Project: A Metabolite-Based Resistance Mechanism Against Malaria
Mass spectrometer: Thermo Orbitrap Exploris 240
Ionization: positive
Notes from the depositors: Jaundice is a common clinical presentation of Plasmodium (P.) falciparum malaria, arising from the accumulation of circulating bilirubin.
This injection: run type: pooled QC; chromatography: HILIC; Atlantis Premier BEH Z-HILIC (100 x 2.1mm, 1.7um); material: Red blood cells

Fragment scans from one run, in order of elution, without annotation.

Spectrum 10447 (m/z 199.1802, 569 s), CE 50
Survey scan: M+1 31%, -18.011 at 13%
47.376 20
70.615 23
74.096 100
100.076 31

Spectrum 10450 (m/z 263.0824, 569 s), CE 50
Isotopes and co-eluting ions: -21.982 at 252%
56.315 69
57.027 62
62.894 60
64.478 59
66.293 68
249.628 59
263.084 100

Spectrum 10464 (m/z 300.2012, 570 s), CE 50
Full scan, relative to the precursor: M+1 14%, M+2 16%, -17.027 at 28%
59.287 61
59.673 64
60.805 71
73.406 75
89.060 100
104.277 56
196.863 64
203.326 64

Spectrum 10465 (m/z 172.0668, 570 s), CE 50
52.675 22
74.701 32
77.027 100
88.654 27
105.577 22
114.229 23
124.343 26
126.101 29

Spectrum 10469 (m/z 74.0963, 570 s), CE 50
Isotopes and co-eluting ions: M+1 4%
46.065 10
74.096 100

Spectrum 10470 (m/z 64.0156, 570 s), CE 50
42.903 100
45.992 88
48.175 94
58.943 95
59.302 97

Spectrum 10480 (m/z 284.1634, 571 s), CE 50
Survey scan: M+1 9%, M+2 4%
68.225 40
94.841 36
132.697 35
186.401 35
240.111 100
241.101 62
266.972 34

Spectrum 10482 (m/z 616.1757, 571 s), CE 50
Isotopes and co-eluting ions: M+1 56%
117.931 14
443.713 14
469.267 14
497.146 38
498.151 69
557.168 65
614.412 15
616.176 100

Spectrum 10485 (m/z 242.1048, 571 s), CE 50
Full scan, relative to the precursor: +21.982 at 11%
132.121 15
176.187 13
209.262 13
242.105 100

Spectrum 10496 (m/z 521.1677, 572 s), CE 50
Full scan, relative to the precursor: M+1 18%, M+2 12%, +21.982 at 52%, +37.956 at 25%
95.081 4
231.751 4
261.086 5
283.069 100
319.865 5
332.339 4
415.755 4

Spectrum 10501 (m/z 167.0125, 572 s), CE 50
49.994 24
56.050 26
84.960 100

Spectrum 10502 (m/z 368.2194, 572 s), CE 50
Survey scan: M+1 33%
52.943 77
264.099 78
265.712 100
314.680 84

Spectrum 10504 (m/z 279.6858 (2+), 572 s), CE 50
60.081 7
70.065 15
84.081 27
120.081 23
128.107 5
138.091 7
183.149 19
206.152 34
279.686 100
306.217 13

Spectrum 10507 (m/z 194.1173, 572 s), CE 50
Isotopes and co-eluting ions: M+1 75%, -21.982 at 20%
58.065 29
107.049 26
135.044 100
194.117 55

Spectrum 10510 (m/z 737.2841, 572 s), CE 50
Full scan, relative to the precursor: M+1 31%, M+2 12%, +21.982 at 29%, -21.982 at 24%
157.133 4
261.088 100

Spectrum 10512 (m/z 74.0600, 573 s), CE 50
46.065 100
74.060 6

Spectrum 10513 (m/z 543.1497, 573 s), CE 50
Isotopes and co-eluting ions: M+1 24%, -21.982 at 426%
115.892 8
261.088 11
283.069 100
290.005 8

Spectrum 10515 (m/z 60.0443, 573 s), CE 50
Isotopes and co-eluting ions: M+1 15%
42.034 2
43.018 37
57.887 1
58.150 1
60.044 100

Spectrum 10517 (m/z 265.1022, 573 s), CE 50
54.755 11
91.183 10
94.135 10
114.072 19
124.401 9
177.404 11
247.092 100

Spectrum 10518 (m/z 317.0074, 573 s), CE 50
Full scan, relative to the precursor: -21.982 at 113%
63.245 25
78.718 23
86.186 25
111.162 24
129.664 24
147.700 25
174.009 23
317.009 100

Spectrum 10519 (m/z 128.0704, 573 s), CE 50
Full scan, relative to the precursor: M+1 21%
49.848 16
77.451 19
82.065 61
88.448 19
128.070 100

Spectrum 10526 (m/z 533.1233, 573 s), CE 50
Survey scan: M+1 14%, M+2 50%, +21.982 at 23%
234.969 3
264.979 5
293.009 6
295.025 100
336.053 6
533.125 5

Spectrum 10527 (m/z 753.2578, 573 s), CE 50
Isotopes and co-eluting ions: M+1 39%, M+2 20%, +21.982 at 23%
277.061 100
515.154 14
615.331 3

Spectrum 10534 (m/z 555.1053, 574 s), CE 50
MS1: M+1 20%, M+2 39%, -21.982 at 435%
135.251 6
235.552 6
247.721 6
258.965 6
317.007 100

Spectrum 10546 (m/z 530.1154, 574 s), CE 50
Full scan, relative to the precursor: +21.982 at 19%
157.134 46
233.978 16
251.986 22
262.007 100
292.025 91
293.026 53
303.033 20
310.027 27
350.261 15
530.117 14

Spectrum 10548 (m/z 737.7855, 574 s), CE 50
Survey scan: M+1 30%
157.133 4
261.088 100
262.091 5

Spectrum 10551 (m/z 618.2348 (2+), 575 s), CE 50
131.727 41
153.043 28
153.204 29
250.269 32
261.088 100

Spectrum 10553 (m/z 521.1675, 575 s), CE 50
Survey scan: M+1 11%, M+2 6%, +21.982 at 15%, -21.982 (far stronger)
74.961 21
90.875 23
111.982 24
123.848 25
225.807 25
283.071 92
284.072 100

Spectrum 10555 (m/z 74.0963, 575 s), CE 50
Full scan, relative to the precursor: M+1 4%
46.065 11
74.096 100

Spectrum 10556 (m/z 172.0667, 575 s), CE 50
45.974 10
60.057 53
66.030 9
77.027 100
107.066 20
126.100 14
128.022 11

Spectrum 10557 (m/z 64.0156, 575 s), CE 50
40.865 89
41.927 94
42.210 100
43.347 95
46.304 93

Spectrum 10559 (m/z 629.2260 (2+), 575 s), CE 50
177.562 30
227.969 41
228.424 46
242.171 34
261.088 100
283.069 48
418.249 40
460.804 35

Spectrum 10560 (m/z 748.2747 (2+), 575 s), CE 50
164.766 14
199.228 15
210.302 13
261.088 91
283.070 100
389.440 13
730.156 14

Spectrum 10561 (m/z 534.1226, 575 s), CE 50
265.978 3
294.011 4
295.025 33
296.024 100
337.051 8
534.124 7

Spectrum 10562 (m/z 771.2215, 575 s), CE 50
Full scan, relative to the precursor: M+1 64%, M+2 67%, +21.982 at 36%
263.000 2
264.980 3
293.010 6
295.025 100
336.052 4
533.124 23

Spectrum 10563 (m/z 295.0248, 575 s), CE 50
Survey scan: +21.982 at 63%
50.540 6
54.287 7
74.459 7
83.654 7
94.427 8
134.681 6
138.719 7
234.968 8
253.744 7
295.025 100

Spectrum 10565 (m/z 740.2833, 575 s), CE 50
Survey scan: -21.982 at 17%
108.939 3
157.134 4
254.010 4
261.088 100
262.090 51
263.084 43
264.088 13
295.822 4
367.049 4
444.912 4

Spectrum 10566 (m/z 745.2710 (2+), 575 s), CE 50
170.025 15
206.629 16
261.088 100
277.063 39
432.142 18
438.571 14
682.204 15
969.364 16

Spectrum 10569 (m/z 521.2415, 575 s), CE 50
156.925 4
164.931 4
239.270 4
261.088 4
283.029 5
283.070 100
327.372 4
345.681 4

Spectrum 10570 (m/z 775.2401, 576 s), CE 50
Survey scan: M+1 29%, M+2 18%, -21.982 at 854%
238.906 7
264.119 7
277.057 10
297.021 29
297.985 7
298.024 9
299.049 100
537.125 18
753.059 7

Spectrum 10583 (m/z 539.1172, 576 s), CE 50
128.094 11
239.106 5
270.972 12
299.007 12
301.019 100
539.120 14

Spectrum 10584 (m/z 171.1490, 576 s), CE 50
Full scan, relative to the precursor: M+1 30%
46.065 100
72.044 71
89.071 57
171.150 48

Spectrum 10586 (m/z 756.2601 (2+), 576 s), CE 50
151.261 39
277.061 100
278.068 39
279.059 87
1135.608 36
1231.198 36

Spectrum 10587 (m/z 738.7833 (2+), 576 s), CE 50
157.134 4
261.088 100
262.091 36
263.085 14

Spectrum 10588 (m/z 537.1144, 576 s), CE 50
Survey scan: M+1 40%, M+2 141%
100.026 5
266.207 5
297.023 33
298.023 8
299.016 100
340.051 7
487.225 5
533.043 6
537.120 9

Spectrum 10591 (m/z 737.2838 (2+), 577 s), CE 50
157.133 3
261.088 100

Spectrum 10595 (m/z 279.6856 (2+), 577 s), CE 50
70.065 23
84.081 26
92.468 11
120.081 29
183.150 31
206.152 56
226.138 11
271.605 10
279.686 100
306.217 14

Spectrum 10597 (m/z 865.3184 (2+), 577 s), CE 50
188.307 7
261.088 100
262.090 16
277.063 50
279.061 9
499.185 11
548.125 7
629.591 7
977.453 8
1088.826 8

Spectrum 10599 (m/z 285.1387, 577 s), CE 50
81.892 15
102.014 14
131.118 22
239.108 32
240.108 93
241.103 100

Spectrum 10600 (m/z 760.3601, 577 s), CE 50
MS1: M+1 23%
86.863 18
188.904 18
231.082 17
239.105 92
261.089 18
283.069 100
284.074 53
343.208 21
524.791 20

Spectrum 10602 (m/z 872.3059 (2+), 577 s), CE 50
217.168 12
277.062 100
300.549 13
447.982 10
625.818 12

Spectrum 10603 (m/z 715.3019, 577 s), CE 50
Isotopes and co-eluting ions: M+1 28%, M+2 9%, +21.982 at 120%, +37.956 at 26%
88.075 12
121.844 12
131.118 22
239.105 100
240.109 63
241.103 51
242.107 14

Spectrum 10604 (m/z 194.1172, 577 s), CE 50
66.360 19
135.044 100
189.172 22
194.118 51

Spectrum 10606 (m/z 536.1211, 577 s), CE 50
295.027 7
296.027 29
297.021 64
298.022 100
339.050 6
349.128 6
536.122 10

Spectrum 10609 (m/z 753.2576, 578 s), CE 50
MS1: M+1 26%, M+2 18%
277.061 100
295.064 2
515.151 9

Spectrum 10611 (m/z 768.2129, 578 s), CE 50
157.133 20
233.975 16
262.007 32
292.027 100
293.025 25
333.051 14
438.000 12
475.503 14
530.129 66
626.197 13

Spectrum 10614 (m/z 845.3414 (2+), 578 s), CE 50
233.804 11
239.106 100
261.088 91
274.427 10
333.135 11
475.412 11
527.446 12
528.083 11
533.202 11
572.059 11

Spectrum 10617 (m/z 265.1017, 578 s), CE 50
57.067 5
88.871 4
114.072 15
247.092 100

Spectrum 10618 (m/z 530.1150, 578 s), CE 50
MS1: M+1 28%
118.971 14
157.134 20
248.997 17
262.008 32
263.010 34
292.021 16
293.024 100
294.029 21

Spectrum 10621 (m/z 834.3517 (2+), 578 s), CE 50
160.088 6
239.106 100
240.108 6
261.916 5
296.607 5
453.602 6
477.198 5
1448.582 5

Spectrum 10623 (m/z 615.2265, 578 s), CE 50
176.851 20
239.106 100
262.063 27
277.053 94
287.695 27
295.064 29
515.150 35

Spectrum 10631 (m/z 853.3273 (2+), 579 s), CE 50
228.426 5
239.106 100
240.109 6
277.061 58
391.093 4
496.325 4
515.152 14
571.111 4
1695.083 4

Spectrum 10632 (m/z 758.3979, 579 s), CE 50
132.655 88
135.690 77
228.425 100
562.435 87

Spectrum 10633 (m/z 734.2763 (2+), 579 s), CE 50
154.927 5
239.106 100
277.053 49
409.719 5
515.150 63
545.899 7
821.869 6

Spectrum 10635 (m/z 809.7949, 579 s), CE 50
176.346 85
228.423 100
229.093 80
350.295 98

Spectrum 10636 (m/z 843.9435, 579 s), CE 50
128.986 100
173.597 96
195.055 94

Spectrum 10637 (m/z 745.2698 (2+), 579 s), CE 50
261.089 100
309.140 68
402.508 54
618.724 59

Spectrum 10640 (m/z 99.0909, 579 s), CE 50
46.857 100
51.991 100

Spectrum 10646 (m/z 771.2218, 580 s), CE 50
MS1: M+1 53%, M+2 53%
263.000 2
264.979 4
293.008 5
295.025 100
336.054 6
533.124 27

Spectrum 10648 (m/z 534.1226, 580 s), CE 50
235.969 2
294.011 5
295.025 34
296.025 100
337.052 7
534.120 8

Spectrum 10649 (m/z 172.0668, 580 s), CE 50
60.057 57
77.027 100
78.037 24
126.101 22

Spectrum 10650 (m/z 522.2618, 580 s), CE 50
116.847 94
231.146 89
254.837 100
349.681 86

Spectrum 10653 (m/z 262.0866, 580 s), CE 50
85.664 31
94.486 29
99.601 29
158.137 100
242.485 35

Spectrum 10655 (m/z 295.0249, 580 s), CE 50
57.941 7
62.056 8
110.050 7
120.881 7
234.968 8
293.011 8
295.025 100

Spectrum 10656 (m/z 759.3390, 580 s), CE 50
156.178 12
239.106 37
283.069 100
530.097 16

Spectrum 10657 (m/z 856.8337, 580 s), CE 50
122.912 24
153.063 22
163.011 23
239.107 24
248.246 23
261.089 100

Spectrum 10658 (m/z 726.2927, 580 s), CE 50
94.088 31
239.106 100
261.075 73
427.306 29
499.175 66

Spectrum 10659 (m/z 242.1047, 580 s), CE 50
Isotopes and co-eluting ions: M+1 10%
64.061 39
70.065 90
75.915 41
84.080 48
88.076 60
97.076 40
128.093 41
131.118 100
133.122 34

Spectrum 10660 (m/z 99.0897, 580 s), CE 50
45.752 100
50.709 97

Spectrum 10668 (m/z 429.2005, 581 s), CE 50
65.930 48
67.093 40
87.012 39
146.167 43
239.107 100
357.252 42
367.103 47
427.372 39

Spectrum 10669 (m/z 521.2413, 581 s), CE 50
72.775 23
90.366 24
100.389 26
147.285 26
147.300 26
283.070 100
500.475 25

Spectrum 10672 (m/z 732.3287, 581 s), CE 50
134.317 71
362.402 77
408.279 83
706.897 100

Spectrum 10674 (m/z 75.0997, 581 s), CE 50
75.100 100

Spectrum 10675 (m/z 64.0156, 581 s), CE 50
40.002 79
40.311 78
42.896 71
43.826 75
49.663 82
50.791 70
54.046 72
54.650 100
56.978 77
60.042 75

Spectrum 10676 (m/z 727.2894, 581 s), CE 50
164.910 49
239.107 100
250.133 61
300.823 55
370.264 48

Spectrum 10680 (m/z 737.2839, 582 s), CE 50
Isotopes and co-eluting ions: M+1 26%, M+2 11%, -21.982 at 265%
157.133 4
261.088 100

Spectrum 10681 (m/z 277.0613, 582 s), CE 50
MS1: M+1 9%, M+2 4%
186.229 2
277.062 100

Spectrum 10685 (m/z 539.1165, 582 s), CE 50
97.076 4
128.095 11
177.151 4
238.783 4
239.105 5
270.972 11
299.005 11
301.019 100
345.914 4
539.120 14

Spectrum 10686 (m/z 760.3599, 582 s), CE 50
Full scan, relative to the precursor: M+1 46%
92.106 19
185.875 20
239.107 100
247.808 20
284.069 28
580.622 20

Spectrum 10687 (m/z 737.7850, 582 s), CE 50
157.133 4
261.088 100
262.090 6

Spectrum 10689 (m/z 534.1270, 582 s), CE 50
235.968 2
265.977 4
294.011 5
295.026 33
296.024 100
337.053 8
534.123 8

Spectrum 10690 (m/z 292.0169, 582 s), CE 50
69.986 25
178.128 30
233.976 31
262.007 100

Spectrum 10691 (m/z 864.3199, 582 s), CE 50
121.097 9
261.089 100
277.062 46
547.404 9
619.704 9

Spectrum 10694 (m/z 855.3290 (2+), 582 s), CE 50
239.106 100
240.535 15
277.061 53
518.149 19
1039.865 18
1338.597 20

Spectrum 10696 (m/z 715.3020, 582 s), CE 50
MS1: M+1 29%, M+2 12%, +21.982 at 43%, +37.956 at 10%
88.076 4
131.118 10
152.038 3
239.106 100

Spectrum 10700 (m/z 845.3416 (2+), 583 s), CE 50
228.420 11
239.106 100
261.088 90
271.837 9
363.975 8
499.184 18
537.769 9
787.130 9
967.627 10

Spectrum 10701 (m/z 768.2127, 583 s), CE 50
157.134 23
251.988 11
262.007 51
292.028 100
293.025 28
448.144 12
530.118 63

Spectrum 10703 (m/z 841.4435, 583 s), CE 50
163.213 85
175.257 85
228.415 100
350.796 81

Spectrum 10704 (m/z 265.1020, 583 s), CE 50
67.206 5
72.194 4
88.500 5
107.565 5
114.072 16
167.137 5
219.644 5
228.424 7
247.092 100

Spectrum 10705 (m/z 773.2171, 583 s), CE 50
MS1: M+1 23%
92.925 9
126.068 9
295.026 18
296.025 27
297.021 100
298.022 70
535.118 12
536.124 32
723.351 9

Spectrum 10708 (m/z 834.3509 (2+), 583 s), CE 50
228.419 14
239.106 100
240.109 20
281.098 14
337.484 14
348.395 13
761.291 15
1424.867 15
1587.091 16

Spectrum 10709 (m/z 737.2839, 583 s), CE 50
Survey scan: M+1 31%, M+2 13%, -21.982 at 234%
157.134 5
261.088 100
262.091 52
263.085 47
264.087 20
525.034 5
735.705 4

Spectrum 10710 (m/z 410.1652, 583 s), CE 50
133.048 29
239.106 100
348.099 29
368.949 30
393.745 31

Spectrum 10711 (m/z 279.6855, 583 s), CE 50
84.081 100
120.081 86
138.169 67
206.151 67
227.130 65

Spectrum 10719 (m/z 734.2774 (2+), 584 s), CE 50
153.744 5
175.792 5
205.177 6
238.961 5
239.106 100
277.054 59
295.065 8
392.939 6
515.150 75
805.695 6

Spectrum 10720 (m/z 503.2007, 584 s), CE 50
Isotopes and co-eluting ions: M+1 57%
114.072 5
221.094 5
239.105 33
240.107 4
247.092 100
263.084 5
265.102 7
500.694 3

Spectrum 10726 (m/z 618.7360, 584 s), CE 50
86.380 72
113.758 89
139.615 77
164.180 100
348.265 87

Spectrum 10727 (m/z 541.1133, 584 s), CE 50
82.012 7
128.095 13
185.793 7
211.061 6
261.741 7
272.969 14
301.002 12
303.016 100
393.154 6
541.118 17

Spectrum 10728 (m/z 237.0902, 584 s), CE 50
97.076 54
128.094 100
192.057 24
237.090 28

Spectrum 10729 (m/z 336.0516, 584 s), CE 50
63.065 78
68.477 84
75.273 100
90.595 81

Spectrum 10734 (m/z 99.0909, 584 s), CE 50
75.350 100
92.751 77

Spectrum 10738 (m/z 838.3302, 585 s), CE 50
98.041 84
230.939 100
269.931 99
326.399 96
502.376 91

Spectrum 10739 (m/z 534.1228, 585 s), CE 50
235.967 3
265.979 2
294.007 3
295.026 38
296.025 100
337.050 6
534.124 9

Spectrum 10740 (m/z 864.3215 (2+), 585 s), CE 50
203.880 6
207.178 6
261.088 100
262.092 10
277.063 46
369.300 7
706.891 6
906.412 8
963.548 8
1104.646 7

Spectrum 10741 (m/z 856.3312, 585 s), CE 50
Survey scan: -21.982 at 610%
122.320 23
261.088 100
359.364 24
420.551 23

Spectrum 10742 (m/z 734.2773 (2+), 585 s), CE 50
239.107 100
240.106 18
277.054 58
515.154 42
517.148 24
722.909 16

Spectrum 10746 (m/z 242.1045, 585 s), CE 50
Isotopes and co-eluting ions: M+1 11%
70.065 77
88.076 53
129.918 49
131.117 100
180.976 43

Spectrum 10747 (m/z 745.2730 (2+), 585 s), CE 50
167.001 23
170.226 20
251.008 23
261.088 100
277.064 51
507.177 26
662.837 23
774.984 27
